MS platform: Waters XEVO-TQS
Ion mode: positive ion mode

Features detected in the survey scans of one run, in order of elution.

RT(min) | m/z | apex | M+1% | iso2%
7.01 | 206.463 | 2.1e6 | - | -
7.01 | 185.849 | 2.0e6 | - | -
7.07 | 395.314 | 4.8e6 | - | -
7.07 | 121.890 | 3.5e6 | - | -
7.07 | 200.509 | 2.5e6 | - | -
7.07 | 333.347 | 2.2e6 | - | -
7.07 | 208.064 | 2.2e6 | - | -
7.07 | 337.188 | 2.1e6 | - | -
7.07 | 201.918 | 2.0e6 | - | -
7.12 | 119.970 | 3.8e6 | - | -
7.12 | 119.714 | 2.8e6 | - | -
7.12 | 332.835 | 2.7e6 | - | -
7.12 | 144.106 | 2.4e6 | - | -
7.12 | 98.266 | 2.3e6 | - | -
7.12 | 182.391 | 2.0e6 | - | -
7.12 | 143.978 | 1.9e6 | - | -
7.19 | 119.329 | 6.7e6 | - | -
7.19 | 119.265 | 6.1e6 | - | -
7.19 | 119.009 | 5.5e6 | - | -
7.19 | 119.137 | 5.5e6 | - | -
7.19 | 395.186 | 5.5e6 | - | -
7.19 | 118.945 | 5.3e6 | - | -
7.19 | 118.817 | 5.2e6 | - | -
7.19 | 118.881 | 4.6e6 | - | -
7.19 | 118.753 | 3.7e6 | - | -
7.19 | 122.018 | 3.6e6 | - | -
7.19 | 119.906 | 3.1e6 | - | -
7.19 | 120.226 | 3.0e6 | - | -
7.19 | 104.988 | 2.6e6 | - | -
7.19 | 179.254 | 2.6e6 | - | -
7.19 | 125.028 | 2.1e6 | - | -
7.19 | 164.529 | 2.1e6 | - | -
7.19 | 155.310 | 2.0e6 | - | -
7.19 | 121.634 | 1.9e6 | - | -
7.19 | 423.096 | 1.8e6 | - | -
7.24 | 119.073 | 6.2e6 | - | -
7.24 | 119.842 | 3.6e6 | - | -
7.24 | 167.410 | 2.8e6 | - | -
7.24 | 184.888 | 2.5e6 | - | -
7.24 | 199.421 | 2.5e6 | - | -
7.24 | 118.689 | 2.4e6 | - | -
7.24 | 333.475 | 2.2e6 | - | -
7.24 | 336.996 | 2.2e6 | - | -
7.24 | 125.092 | 2.1e6 | - | -
7.24 | 202.238 | 1.9e6 | - | -
7.24 | 186.041 | 1.7e6 | - | -
7.30 | 201.278 | 4.6e6 | - | -
7.30 | 394.994 | 4.2e6 | - | -
7.30 | 394.802 | 3.7e6 | - | -
7.30 | 168.371 | 3.3e6 | - | -
7.30 | 208.512 | 3.1e6 | - | -
7.30 | 207.872 | 2.2e6 | - | -
7.30 | 407.925 | 2.2e6 | - | -
7.30 | 321.696 | 2.0e6 | - | -
7.30 | 223.172 | 2.0e6 | - | -
7.35 | 121.954 | 3.5e6 | - | -
7.35 | 305.052 | 2.7e6 | - | -
7.35 | 395.506 | 2.2e6 | - | -
7.35 | 337.316 | 1.9e6 | - | -
7.40 | 395.122 | 3.9e6 | - | -
7.40 | 303.836 | 2.7e6 | - | -
7.40 | 134.183 | 2.1e6 | - | -
7.45 | 422.456 | 2.9e6 | - | -
7.45 | 279.381 | 2.5e6 | - | -
7.45 | 202.110 | 1.6e6 | - | -
7.56 | 207.936 | 4.3e6 | - | -
7.56 | 333.283 | 1.7e6 | - | -
7.61 | 279.317 | 3.4e6 | - | -
7.61 | 141.097 | 2.8e6 | - | -
7.61 | 360.170 | 2.6e6 | - | -
7.61 | 140.713 | 2.5e6 | - | -
7.61 | 360.298 | 2.4e6 | - | -
7.66 | 140.969 | 3.0e6 | - | -
7.66 | 222.980 | 2.9e6 | - | -
7.66 | 97.945 | 2.6e6 | - | -
7.72 | 155.246 | 4.5e6 | - | -
7.72 | 178.998 | 2.0e6 | - | -
7.77 | 278.677 | 3.2e6 | - | -
7.77 | 140.777 | 2.7e6 | - | -
7.77 | 139.177 | 2.1e6 | - | -
7.77 | 257.039 | 1.8e6 | - | -
7.77 | 159.152 | 1.8e6 | - | -
7.82 | 167.474 | 6.1e6 | - | -
7.82 | 199.933 | 5.9e6 | - | -
7.82 | 206.655 | 5.9e6 | - | -
7.82 | 199.741 | 4.7e6 | - | -
7.82 | 208.640 | 4.1e6 | - | -
7.82 | 199.613 | 3.9e6 | - | -
7.82 | 205.375 | 3.7e6 | - | -
7.82 | 141.161 | 3.6e6 | - | -
7.82 | 167.410 | 3.4e6 | - | -
7.82 | 140.905 | 3.2e6 | - | -
7.82 | 199.549 | 2.9e6 | - | -
7.82 | 140.841 | 2.8e6 | - | -
7.82 | 97.753 | 2.7e6 | - | -
7.82 | 304.924 | 2.7e6 | - | -
7.82 | 159.792 | 2.5e6 | - | -
7.82 | 159.600 | 2.4e6 | - | -
7.82 | 199.485 | 2.4e6 | - | -
7.82 | 333.411 | 2.4e6 | - | -
7.88 | 199.997 | 6.4e6 | - | -
7.88 | 208.896 | 6.0e6 | - | -
7.88 | 199.805 | 5.6e6 | - | -
7.88 | 200.189 | 5.0e6 | - | -
7.88 | 200.253 | 4.9e6 | - | -
7.88 | 200.317 | 4.2e6 | - | -
7.88 | 222.788 | 3.8e6 | - | -
7.88 | 141.225 | 3.6e6 | - | -
7.88 | 180.471 | 3.6e6 | - | -
7.88 | 160.048 | 3.4e6 | - | -
7.88 | 144.875 | 2.9e6 | - | -
7.88 | 360.554 | 2.7e6 | - | -
7.93 | 206.527 | 4.9e6 | - | -
7.93 | 204.479 | 4.7e6 | - | -
7.93 | 199.677 | 4.5e6 | - | -
7.93 | 120.098 | 4.2e6 | - | -
7.93 | 159.856 | 4.0e6 | - | -
7.93 | 121.826 | 3.5e6 | - | -
7.93 | 183.544 | 3.5e6 | - | -
7.93 | 121.762 | 3.4e6 | - | -
7.93 | 120.034 | 3.3e6 | - | -
7.93 | 166.514 | 3.3e6 | - | -
7.93 | 200.637 | 3.1e6 | - | -
7.93 | 144.811 | 3.0e6 | - | -
7.93 | 200.573 | 3.0e6 | - | -
7.93 | 278.613 | 2.9e6 | - | -
7.93 | 154.542 | 2.9e6 | - | -
7.93 | 222.916 | 2.8e6 | - | -
7.93 | 105.052 | 2.8e6 | - | -
7.93 | 202.302 | 2.7e6 | - | -
7.93 | 360.042 | 2.7e6 | - | -
7.93 | 186.169 | 2.6e6 | - | -
7.93 | 362.858 | 2.6e6 | - | -
7.93 | 185.016 | 2.5e6 | - | -
7.93 | 158.383 | 2.4e6 | - | -
7.93 | 289.112 | 2.4e6 | - | -
7.93 | 281.109 | 2.3e6 | - | -
7.93 | 360.682 | 2.2e6 | - | -
7.98 | 263.056 | 7.8e6 | - | -
7.98 | 207.103 | 7.6e6 | - | -
7.98 | 166.898 | 7.6e6 | - | -
7.98 | 167.090 | 7.4e6 | - | -
7.98 | 184.056 | 7.3e6 | - | -
7.98 | 166.962 | 7.2e6 | - | -
7.98 | 246.668 | 7.0e6 | - | -
7.98 | 246.796 | 7.0e6 | - | -
7.98 | 183.928 | 7.0e6 | - | -
7.98 | 123.555 | 6.9e6 | - | -
7.98 | 262.736 | 6.9e6 | - | -
7.98 | 262.864 | 6.8e6 | - | -
7.98 | 165.426 | 6.7e6 | - | -
7.98 | 262.672 | 6.7e6 | - | -
7.98 | 142.122 | 6.5e6 | - | -
7.98 | 247.116 | 6.4e6 | - | -
7.98 | 183.800 | 6.4e6 | - | -
7.98 | 141.802 | 6.4e6 | - | -
7.98 | 124.387 | 6.2e6 | - | -
7.98 | 262.928 | 6.1e6 | - | -
7.98 | 166.642 | 6.1e6 | - | -
7.98 | 184.184 | 6.0e6 | - | -
7.98 | 166.834 | 5.9e6 | - | -
7.98 | 247.180 | 5.9e6 | - | -
7.98 | 142.058 | 5.8e6 | - | -
7.98 | 141.994 | 5.8e6 | - | -
7.98 | 183.096 | 5.7e6 | - | -
7.98 | 183.736 | 5.7e6 | - | -
7.98 | 200.061 | 5.7e6 | - | -
7.98 | 141.930 | 5.7e6 | - | -
7.98 | 200.765 | 5.7e6 | - | -
7.98 | 184.248 | 5.6e6 | - | -
7.98 | 263.184 | 5.6e6 | - | -
7.98 | 262.608 | 5.5e6 | - | -
7.98 | 246.604 | 5.4e6 | - | -
7.98 | 263.248 | 5.3e6 | - | -
7.98 | 263.120 | 5.3e6 | - | -
7.98 | 141.674 | 5.2e6 | - | -
7.98 | 200.125 | 5.1e6 | - | -
7.98 | 164.529 | 5.1e6 | - | -
7.98 | 286.615 | 5.1e6 | - | -
7.98 | 141.866 | 5.0e6 | - | -
7.98 | 183.672 | 5.0e6 | - | -
7.98 | 262.544 | 4.9e6 | - | -
7.98 | 183.032 | 4.8e6 | - | -
7.98 | 199.869 | 4.8e6 | - | -
7.98 | 125.092 | 4.7e6 | - | -
7.98 | 286.743 | 4.7e6 | - | -
7.98 | 286.679 | 4.6e6 | - | -
7.98 | 167.282 | 4.4e6 | - | -
7.98 | 262.480 | 4.4e6 | - | -
7.98 | 141.610 | 4.3e6 | - | -
7.98 | 344.870 | 4.1e6 | - | -
7.98 | 142.314 | 4.1e6 | - | -
7.98 | 104.860 | 4.1e6 | - | -
7.98 | 286.807 | 4.1e6 | - | -
7.98 | 286.871 | 4.0e6 | - | -
7.98 | 159.920 | 3.9e6 | - | -
7.98 | 201.214 | 3.9e6 | - | -
7.98 | 344.742 | 3.9e6 | - | -
7.98 | 167.346 | 3.9e6 | - | -
7.98 | 182.712 | 3.8e6 | - | -
7.98 | 344.678 | 3.7e6 | - | -
7.98 | 125.156 | 3.6e6 | - | -
7.98 | 125.028 | 3.6e6 | - | -
7.98 | 125.860 | 3.6e6 | - | -
7.98 | 183.288 | 3.6e6 | - | -
7.98 | 126.180 | 3.5e6 | - | -
7.98 | 182.648 | 3.5e6 | - | -
7.98 | 125.220 | 3.5e6 | - | -
7.98 | 124.835 | 3.4e6 | - | -
7.98 | 345.062 | 3.3e6 | - | -
7.98 | 160.176 | 3.3e6 | - | -
7.98 | 286.551 | 3.2e6 | - | -
7.98 | 124.707 | 3.2e6 | - | -
7.98 | 124.964 | 3.1e6 | - | -
7.98 | 141.545 | 3.0e6 | - | -
7.98 | 344.934 | 3.0e6 | - | -
7.98 | 345.126 | 2.9e6 | - | -
7.98 | 125.988 | 2.8e6 | - | -
7.98 | 160.112 | 2.8e6 | - | -
7.98 | 182.584 | 2.8e6 | - | -
7.98 | 185.080 | 2.7e6 | - | -
7.98 | 282.070 | 2.7e6 | - | -
7.98 | 360.490 | 2.7e6 | - | -
7.98 | 288.728 | 2.6e6 | - | -
7.98 | 126.052 | 2.6e6 | - | -
7.98 | 126.244 | 2.5e6 | - | -
7.98 | 361.066 | 2.5e6 | - | -
7.98 | 185.144 | 2.5e6 | - | -
7.98 | 281.173 | 2.5e6 | - | -
7.98 | 283.094 | 2.4e6 | - | -
7.98 | 408.117 | 2.1e6 | - | -
8.03 | 184.120 | 7.6e6 | - | -
8.03 | 141.738 | 7.1e6 | - | -
8.03 | 167.026 | 7.1e6 | - | -
8.03 | 246.860 | 6.9e6 | - | -
8.03 | 246.732 | 6.5e6 | - | -
8.03 | 247.052 | 6.3e6 | - | -
8.03 | 167.218 | 6.1e6 | - | -
8.03 | 142.186 | 5.8e6 | - | -
8.03 | 184.312 | 5.7e6 | - | -
8.03 | 182.840 | 5.4e6 | - | -
8.03 | 142.250 | 4.2e6 | - | -
8.03 | 124.771 | 4.1e6 | - | -
8.03 | 246.540 | 4.0e6 | - | -
8.03 | 184.952 | 3.8e6 | - | -
8.03 | 279.253 | 3.7e6 | - | -
8.03 | 124.900 | 3.1e6 | - | -
8.03 | 184.824 | 3.1e6 | - | -
8.03 | 184.696 | 3.0e6 | - | -
8.03 | 361.002 | 2.9e6 | - | -
8.03 | 305.116 | 2.4e6 | - | -
8.03 | 360.746 | 2.3e6 | - | -
8.14 | 194.299 | 1.7e6 | - | -
8.19 | 194.235 | 2.9e6 | - | -
8.24 | 253.069 | 7.3e6 | - | -
8.24 | 329.122 | 7.2e6 | - | -
8.24 | 246.924 | 7.1e6 | - | -
8.24 | 328.866 | 5.3e6 | - | -
8.24 | 328.738 | 4.9e6 | - | -
8.24 | 329.250 | 4.3e6 | - | -
8.24 | 332.899 | 3.3e6 | - | -
8.24 | 359.018 | 3.0e6 | - | -
8.24 | 332.707 | 2.9e6 | - | -
8.24 | 332.835 | 2.8e6 | - | -
8.24 | 359.082 | 2.3e6 | - | -
8.24 | 423.096 | 2.0e6 | - | -
8.30 | 246.988 | 7.2e6 | - | -
8.30 | 247.116 | 7.1e6 | - | -
8.30 | 247.180 | 6.7e6 | - | -
8.30 | 247.052 | 6.0e6 | - | -
8.30 | 247.244 | 5.0e6 | - | -
8.30 | 332.771 | 3.4e6 | - | -
8.30 | 360.938 | 2.9e6 | - | -
8.30 | 358.761 | 2.4e6 | - | -
8.30 | 178.934 | 2.1e6 | - | -
8.30 | 358.633 | 2.1e6 | - | -
8.30 | 394.610 | 1.9e6 | - | -
8.30 | 304.860 | 1.7e6 | - | -
8.30 | 305.372 | 1.7e6 | - | -
8.35 | 333.091 | 2.4e6 | - | -
8.51 | 333.219 | 2.8e6 | - | -
8.51 | 139.497 | 1.7e6 | - | -
8.51 | 119.009 | 1.6e6 | - | -
8.51 | 119.137 | 1.5e6 | - | -
8.51 | 184.184 | 1.5e6 | - | -
8.56 | 333.155 | 3.6e6 | - | -
8.56 | 360.618 | 3.0e6 | - | -
8.56 | 185.208 | 2.0e6 | - | -
8.67 | 360.810 | 1.5e6 | - | -
8.72 | 182.712 | 1.8e6 | - | -
8.72 | 422.904 | 1.5e6 | - | -
8.72 | 493.062 | 1.1e6 | - | -
8.77 | 184.952 | 1.9e6 | - | -
8.77 | 184.824 | 1.5e6 | - | -
8.77 | 185.336 | 1.4e6 | - | -
8.77 | 371.372 | 1.2e6 | - | -
8.77 | 157.743 | 9.8e5 | - | -
8.82 | 157.871 | 1.2e6 | - | -
8.82 | 182.007 | 1.1e6 | - | -
8.82 | 396.338 | 1.0e6 | - | -
8.88 | 333.539 | 1.6e6 | - | -
8.88 | 423.032 | 1.4e6 | - | -
8.88 | 358.825 | 1.2e6 | - | -
8.93 | 337.188 | 1.4e6 | - | -
8.93 | 184.696 | 1.3e6 | - | -
8.93 | 345.190 | 1.1e6 | - | -
8.93 | 439.099 | 1.0e6 | - | -
8.98 | 360.170 | 2.8e6 | - | -
8.98 | 185.080 | 1.6e6 | - | -
8.98 | 361.002 | 1.4e6 | - | -
8.98 | 388.528 | 1.3e6 | - | -
8.98 | 336.740 | 1.0e6 | - | -
8.98 | 396.082 | 1.0e6 | - | -
9.04 | 161.905 | 1.8e6 | - | -
9.04 | 149.868 | 1.1e6 | - | -
9.04 | 432.314 | 9.7e5 | - | -
9.09 | 331.683 | 1.5e6 | - | -
9.09 | 157.679 | 1.1e6 | - | -
9.09 | 370.988 | 1.0e6 | - | -
9.14 | 198.909 | 1.5e6 | - | -
9.14 | 184.888 | 1.4e6 | - | -
9.14 | 337.380 | 1.1e6 | - | -
9.19 | 140.393 | 1.4e6 | - | -
9.19 | 465.985 | 9.9e5 | - | -
9.25 | 358.953 | 2.6e6 | - | -
9.25 | 337.124 | 1.6e6 | - | -
9.25 | 465.729 | 1.4e6 | - | -
9.25 | 124.835 | 1.3e6 | - | -
9.25 | 422.648 | 1.3e6 | - | -
9.25 | 408.117 | 1.2e6 | - | -
9.30 | 142.058 | 2.6e6 | - | -
9.30 | 358.825 | 2.0e6 | - | -
9.30 | 422.840 | 1.7e6 | - | -
9.30 | 347.943 | 1.3e6 | - | -
9.30 | 337.060 | 1.2e6 | - | -
9.30 | 432.186 | 1.1e6 | - | -
9.30 | 347.751 | 1.1e6 | - | -
9.30 | 181.367 | 9.9e5 | - | -
9.30 | 564.306 | 9.7e5 | - | -
9.30 | 367.211 | 9.3e5 | - | -
9.35 | 304.796 | 2.4e6 | - | -
9.35 | 395.634 | 1.6e6 | - | -
9.35 | 429.689 | 1.6e6 | - | -
9.35 | 394.546 | 1.4e6 | - | -
9.40 | 125.156 | 1.6e6 | - | -
9.46 | 396.274 | 1.9e6 | - | -
9.46 | 361.258 | 1.5e6 | - | -
9.46 | 423.096 | 1.5e6 | - | -
9.46 | 347.815 | 1.4e6 | - | -
9.46 | 492.806 | 1.4e6 | - | -
9.46 | 180.535 | 1.3e6 | - | -
9.51 | 360.106 | 2.7e6 | - | -
9.51 | 422.968 | 1.2e6 | - | -
9.51 | 246.860 | 1.1e6 | - | -
9.56 | 336.868 | 1.6e6 | - | -
9.56 | 336.804 | 1.3e6 | - | -
9.56 | 465.793 | 1.1e6 | - | -
9.62 | 422.136 | 4.1e6 | - | -
9.62 | 422.008 | 3.6e6 | - | -
9.62 | 422.584 | 1.8e6 | - | -
9.62 | 423.288 | 1.5e6 | - | -
9.62 | 161.841 | 1.4e6 | - | -
9.62 | 359.338 | 1.2e6 | - | -
9.62 | 161.969 | 1.1e6 | - | -
9.62 | 395.570 | 1.1e6 | - | -
9.62 | 336.676 | 9.0e5 | - | -
9.67 | 332.963 | 2.3e6 | - | -
9.67 | 359.850 | 2.0e6 | - | -
9.67 | 361.066 | 1.7e6 | - | -
9.67 | 407.925 | 1.5e6 | - | -
9.67 | 165.810 | 1.3e6 | - | -
9.67 | 429.753 | 1.2e6 | - | -
9.72 | 371.052 | 1.3e6 | - | -
9.72 | 396.146 | 1.1e6 | - | -
9.72 | 181.367 | 1.0e6 | - | -
9.72 | 371.308 | 9.8e5 | - | -
9.72 | 182.968 | 9.6e5 | - | -
9.77 | 198.781 | 1.6e6 | - | -
9.77 | 466.177 | 1.4e6 | - | -
9.77 | 119.329 | 1.2e6 | - | -
9.77 | 408.373 | 1.2e6 | - | -
9.77 | 336.932 | 1.1e6 | - | -
9.77 | 486.148 | 8.6e5 | - | -
9.83 | 422.392 | 2.9e6 | - | -
9.83 | 359.018 | 1.6e6 | - | -
9.83 | 119.009 | 1.4e6 | - | -
9.83 | 333.603 | 1.4e6 | - | -
9.83 | 395.826 | 1.3e6 | - | -
9.83 | 348.327 | 1.2e6 | - | -
9.83 | 279.445 | 1.1e6 | - | -
9.83 | 157.935 | 1.1e6 | - | -
9.83 | 466.113 | 9.2e5 | - | -
9.83 | 125.028 | 8.1e5 | - | -
9.88 | 493.062 | 1.8e6 | - | -
9.88 | 119.073 | 1.2e6 | - | -
9.88 | 247.052 | 1.1e6 | - | -
9.88 | 166.770 | 1.1e6 | - | -
9.88 | 182.135 | 1.1e6 | - | -
9.88 | 492.614 | 9.8e5 | - | -
9.93 | 394.738 | 3.5e6 | - | -
